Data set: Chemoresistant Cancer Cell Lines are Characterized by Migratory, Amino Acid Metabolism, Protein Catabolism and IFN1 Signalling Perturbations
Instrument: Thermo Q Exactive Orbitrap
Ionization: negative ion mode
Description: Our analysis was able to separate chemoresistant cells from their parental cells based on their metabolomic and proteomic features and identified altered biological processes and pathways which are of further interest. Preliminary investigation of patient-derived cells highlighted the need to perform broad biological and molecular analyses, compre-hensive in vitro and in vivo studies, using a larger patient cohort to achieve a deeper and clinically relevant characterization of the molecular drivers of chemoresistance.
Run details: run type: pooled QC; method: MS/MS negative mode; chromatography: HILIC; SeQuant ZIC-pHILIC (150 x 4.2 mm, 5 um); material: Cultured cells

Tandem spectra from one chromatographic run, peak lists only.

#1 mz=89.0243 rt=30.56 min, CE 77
89.0242 [1.00]
71.0138 [0.03]
87.0083 [0.03]
52.8177 [0.02]
57.3390 [0.01]

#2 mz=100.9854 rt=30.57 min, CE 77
60.9929 [1.00]
56.9956 [0.95]
92.0673 [0.17]
61.9884 [0.13]
80.0116 [0.13]
70.8853 [0.09]

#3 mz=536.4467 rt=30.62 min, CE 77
82.9540 [1.00]
84.9510 [0.43]
66.9591 [0.21]
136.8627 [0.16]
134.8651 [0.12]
68.9561 [0.10]
138.8600 [0.05]

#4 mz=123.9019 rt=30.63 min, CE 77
123.9018 [1.00]
82.9541 [0.02]
92.0692 [0.01]
97.1353 [0.01]
92.0640 [0.01]
63.0515 [0.01]

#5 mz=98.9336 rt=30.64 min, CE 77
98.9336 [1.00]
80.9231 [0.10]
60.9929 [0.02]
91.9391 [0.02]

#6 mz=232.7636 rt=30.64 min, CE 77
134.8651 [1.00]
132.8676 [0.70]

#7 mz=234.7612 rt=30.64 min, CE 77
134.8651 [1.00]
136.8626 [0.44]
132.8676 [0.18]

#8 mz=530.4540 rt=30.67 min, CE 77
134.8651 [1.00]
132.8676 [0.68]
136.8624 [0.26]
92.0653 [0.06]
232.7635 [0.05]
234.7607 [0.05]

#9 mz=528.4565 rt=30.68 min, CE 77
132.8676 [1.00]
134.8652 [0.87]
136.8624 [0.12]
92.0675 [0.06]
232.7635 [0.06]

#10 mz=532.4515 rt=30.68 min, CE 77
134.8652 [1.00]
136.8626 [0.46]
132.8677 [0.39]
92.0676 [0.07]
234.7610 [0.07]
138.8598 [0.05]
232.7638 [0.04]
236.7588 [0.03]

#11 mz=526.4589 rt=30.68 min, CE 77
132.8676 [1.00]
134.8652 [0.35]
230.7668 [0.07]
92.0653 [0.05]
232.7639 [0.05]

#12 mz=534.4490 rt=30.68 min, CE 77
82.9540 [1.00]
134.8651 [0.32]
136.8627 [0.26]
66.9591 [0.19]
132.8675 [0.10]
138.8596 [0.04]

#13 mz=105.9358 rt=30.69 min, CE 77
105.9357 [1.00]
95.0539 [0.01]
92.0687 [0.01]

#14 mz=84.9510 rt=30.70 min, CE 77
84.9510 [1.00]
68.9561 [0.31]
52.9610 [0.01]

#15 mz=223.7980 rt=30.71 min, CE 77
123.9018 [1.00]
125.8995 [0.89]
223.7973 [0.06]
83.0501 [0.05]
134.8653 [0.04]
81.0344 [0.03]

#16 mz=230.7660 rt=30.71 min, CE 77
132.8676 [1.00]

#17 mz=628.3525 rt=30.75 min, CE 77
132.8676 [1.00]
92.0674 [0.93]
134.8652 [0.84]
232.7633 [0.27]
136.8625 [0.17]
570.4133 [0.17]
91.0377 [0.15]
449.6777 [0.15]
452.7696 [0.15]
343.2950 [0.14]

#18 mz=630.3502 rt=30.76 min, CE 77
134.8649 [1.00]
92.0674 [0.59]
132.8675 [0.55]
136.8624 [0.35]
232.7633 [0.20]
578.9770 [0.15]
243.8742 [0.13]
234.7608 [0.13]
608.6286 [0.12]
549.4010 [0.12]
88.0064 [0.10]

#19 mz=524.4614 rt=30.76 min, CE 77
132.8676 [1.00]
134.8647 [0.08]
230.7668 [0.07]
136.1325 [0.04]
267.7856 [0.04]
72.9815 [0.03]

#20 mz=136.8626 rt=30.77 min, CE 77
136.8625 [1.00]
96.9353 [0.04]
92.0653 [0.01]

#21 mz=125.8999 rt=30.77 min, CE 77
125.8995 [1.00]
84.9509 [0.01]

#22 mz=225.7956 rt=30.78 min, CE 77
125.8996 [1.00]
127.8972 [0.25]
123.9018 [0.22]
83.0499 [0.07]
225.7957 [0.05]
81.0344 [0.04]
92.0687 [0.03]

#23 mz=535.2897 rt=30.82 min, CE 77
82.9540 [1.00]
134.8652 [0.33]
136.8625 [0.32]
66.9591 [0.21]
132.8677 [0.08]
138.8601 [0.05]
92.0689 [0.05]

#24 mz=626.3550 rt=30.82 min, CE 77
132.8674 [1.00]
134.8649 [0.65]
92.0673 [0.65]
230.7651 [0.15]
569.3008 [0.12]
112.9116 [0.12]
73.0106 [0.11]

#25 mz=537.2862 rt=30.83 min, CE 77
84.9510 [1.00]
82.9540 [0.65]
136.8626 [0.32]
68.9562 [0.30]
134.8650 [0.26]
66.9591 [0.11]
92.0695 [0.11]
138.8599 [0.08]
92.0634 [0.06]
264.7982 [0.04]
482.1751 [0.04]
422.9164 [0.03]
179.0851 [0.03]

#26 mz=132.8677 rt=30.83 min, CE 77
132.8676 [1.00]
84.9912 [0.01]
119.9283 [0.01]
73.0697 [0.01]

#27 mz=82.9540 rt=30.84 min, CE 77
82.9540 [1.00]
66.9591 [0.29]

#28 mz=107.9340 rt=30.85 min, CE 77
107.9339 [1.00]
92.0671 [0.04]
98.6485 [0.02]
89.9729 [0.02]
58.4407 [0.02]
51.7665 [0.02]
50.3651 [0.02]

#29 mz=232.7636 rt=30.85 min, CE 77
134.8651 [1.00]
132.8676 [0.72]

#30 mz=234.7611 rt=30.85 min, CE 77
134.8652 [1.00]
136.8625 [0.49]
132.8677 [0.16]

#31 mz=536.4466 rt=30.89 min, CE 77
82.9540 [1.00]
84.9510 [0.45]
66.9590 [0.22]
136.8625 [0.17]
134.8647 [0.14]
68.9562 [0.09]
138.8598 [0.04]

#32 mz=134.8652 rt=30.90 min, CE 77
134.8651 [1.00]
92.0669 [0.01]

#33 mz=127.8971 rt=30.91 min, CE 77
127.8971 [1.00]
65.9176 [0.03]

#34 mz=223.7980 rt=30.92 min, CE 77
123.9018 [1.00]
125.8995 [0.91]
223.7983 [0.07]
83.0501 [0.07]
81.0344 [0.04]

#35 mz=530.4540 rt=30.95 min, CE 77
134.8651 [1.00]
132.8675 [0.72]
136.8624 [0.28]
234.7611 [0.06]
232.7632 [0.05]
92.0701 [0.05]
92.0638 [0.04]

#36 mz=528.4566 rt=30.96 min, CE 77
132.8676 [1.00]
134.8651 [0.89]
136.8626 [0.09]
232.7625 [0.08]
92.0657 [0.05]
230.7651 [0.03]

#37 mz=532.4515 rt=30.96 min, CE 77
134.8652 [1.00]
136.8626 [0.48]
132.8677 [0.43]
92.0676 [0.07]
234.7607 [0.05]
138.8599 [0.04]
232.7632 [0.04]
236.7581 [0.03]

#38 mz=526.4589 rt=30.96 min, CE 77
132.8677 [1.00]
134.8651 [0.36]
92.0674 [0.07]
230.7664 [0.06]
232.7630 [0.05]

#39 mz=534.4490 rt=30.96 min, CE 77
82.9540 [1.00]
134.8652 [0.33]
136.8625 [0.24]
66.9590 [0.21]
132.8677 [0.09]
138.8601 [0.05]

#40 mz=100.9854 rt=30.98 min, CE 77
56.9956 [1.00]
60.9929 [0.99]
92.0673 [0.23]
61.9883 [0.23]

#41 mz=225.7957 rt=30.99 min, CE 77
125.8996 [1.00]
127.8971 [0.25]
123.9018 [0.24]
83.0502 [0.07]
225.7962 [0.05]
81.0344 [0.05]

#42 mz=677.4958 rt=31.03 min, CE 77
81.0344 [1.00]
83.0501 [0.77]
225.1613 [0.33]
231.2120 [0.32]
315.0022 [0.28]
337.1699 [0.27]
147.0126 [0.27]

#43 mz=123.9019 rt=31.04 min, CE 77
123.9018 [1.00]
82.9540 [0.01]
59.9849 [0.01]

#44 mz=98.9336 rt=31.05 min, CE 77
98.9336 [1.00]
80.9230 [0.09]
60.9929 [0.02]
91.9390 [0.02]
96.9183 [0.01]
92.0669 [0.01]

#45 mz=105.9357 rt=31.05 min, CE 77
105.9357 [1.00]
92.0661 [0.01]

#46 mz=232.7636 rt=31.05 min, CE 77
134.8652 [1.00]
132.8676 [0.73]

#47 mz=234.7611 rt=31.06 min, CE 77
134.8652 [1.00]
136.8626 [0.48]
132.8676 [0.18]

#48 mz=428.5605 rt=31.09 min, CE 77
132.8677 [1.00]
134.8652 [0.47]
115.1364 [0.05]
313.8709 [0.05]
92.0657 [0.05]
211.8056 [0.05]

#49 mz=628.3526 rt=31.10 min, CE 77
134.8651 [1.00]
132.8676 [0.97]
92.0673 [0.65]
136.8625 [0.13]
50.0268 [0.10]

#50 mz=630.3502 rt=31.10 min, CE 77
134.8651 [1.00]
132.8676 [0.79]
136.8624 [0.52]
92.0703 [0.39]
92.0639 [0.29]
232.7626 [0.17]
238.2843 [0.14]
209.1610 [0.13]

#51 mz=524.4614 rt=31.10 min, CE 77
132.8677 [1.00]
134.8651 [0.05]
240.7674 [0.04]
77.9262 [0.04]
304.0275 [0.04]
80.9923 [0.03]
52.9976 [0.03]

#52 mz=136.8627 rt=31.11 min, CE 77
136.8625 [1.00]
96.9354 [0.04]
93.0346 [0.01]

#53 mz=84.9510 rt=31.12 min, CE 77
84.9510 [1.00]
68.9561 [0.29]
52.9610 [0.01]

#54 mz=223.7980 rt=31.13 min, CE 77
123.9018 [1.00]
125.8994 [1.00]
83.0501 [0.06]
223.7978 [0.04]
81.0344 [0.04]
92.0681 [0.04]
134.8644 [0.03]

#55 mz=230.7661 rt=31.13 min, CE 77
132.8676 [1.00]

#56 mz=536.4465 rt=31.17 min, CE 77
82.9540 [1.00]
84.9510 [0.42]
66.9591 [0.26]
136.8626 [0.17]
134.8652 [0.13]
68.9562 [0.09]
92.0683 [0.07]
138.8598 [0.03]

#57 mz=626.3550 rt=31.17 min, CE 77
132.8676 [1.00]
92.0674 [0.89]
134.8654 [0.70]
232.7627 [0.25]
354.0173 [0.18]
432.0344 [0.18]
301.9773 [0.18]

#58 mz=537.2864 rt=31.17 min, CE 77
84.9510 [1.00]
82.9540 [0.57]
136.8627 [0.30]
68.9562 [0.27]
134.8651 [0.24]
66.9591 [0.15]
138.8596 [0.08]
308.7281 [0.04]

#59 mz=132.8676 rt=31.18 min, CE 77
132.8676 [1.00]
92.0659 [0.01]
125.0454 [0.01]

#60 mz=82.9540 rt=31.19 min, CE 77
82.9540 [1.00]
66.9591 [0.29]

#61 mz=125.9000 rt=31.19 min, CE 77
125.8995 [1.00]
92.0654 [0.01]
92.1117 [0.01]

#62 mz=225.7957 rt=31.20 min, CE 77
125.8996 [1.00]
127.8971 [0.28]
123.9018 [0.26]
83.0501 [0.08]
225.7957 [0.05]
81.0343 [0.05]

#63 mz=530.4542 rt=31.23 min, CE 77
134.8652 [1.00]
132.8677 [0.67]
136.8625 [0.27]
92.0673 [0.06]
232.7638 [0.05]
234.7609 [0.04]

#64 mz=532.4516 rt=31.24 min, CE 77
134.8651 [1.00]
136.8626 [0.52]
132.8676 [0.45]
92.0688 [0.07]
138.8596 [0.05]
234.7613 [0.05]
232.7636 [0.04]

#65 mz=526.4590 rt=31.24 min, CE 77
132.8676 [1.00]
134.8651 [0.36]
230.7655 [0.05]
92.0651 [0.05]
232.7628 [0.04]

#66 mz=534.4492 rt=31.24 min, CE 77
82.9540 [1.00]
134.8651 [0.29]
136.8626 [0.23]
66.9591 [0.20]
132.8676 [0.06]
138.8597 [0.03]

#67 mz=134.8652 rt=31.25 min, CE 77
134.8651 [1.00]
93.0156 [0.01]
117.8429 [0.01]
83.0413 [0.01]
95.8650 [0.01]

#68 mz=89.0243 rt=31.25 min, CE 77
89.0242 [1.00]
71.0138 [0.04]
87.0084 [0.02]

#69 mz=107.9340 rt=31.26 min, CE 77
107.9340 [1.00]
92.0662 [0.03]

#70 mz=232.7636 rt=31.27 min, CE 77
134.8651 [1.00]
132.8676 [0.67]

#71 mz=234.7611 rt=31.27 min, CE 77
134.8651 [1.00]
136.8625 [0.46]
132.8676 [0.16]

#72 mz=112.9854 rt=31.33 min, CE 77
68.9956 [1.00]
112.9853 [0.04]

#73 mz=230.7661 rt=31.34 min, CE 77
132.8676 [1.00]

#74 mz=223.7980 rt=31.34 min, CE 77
123.9018 [1.00]
125.8995 [0.96]
83.0500 [0.09]
223.7979 [0.09]
81.0344 [0.03]
134.8650 [0.03]
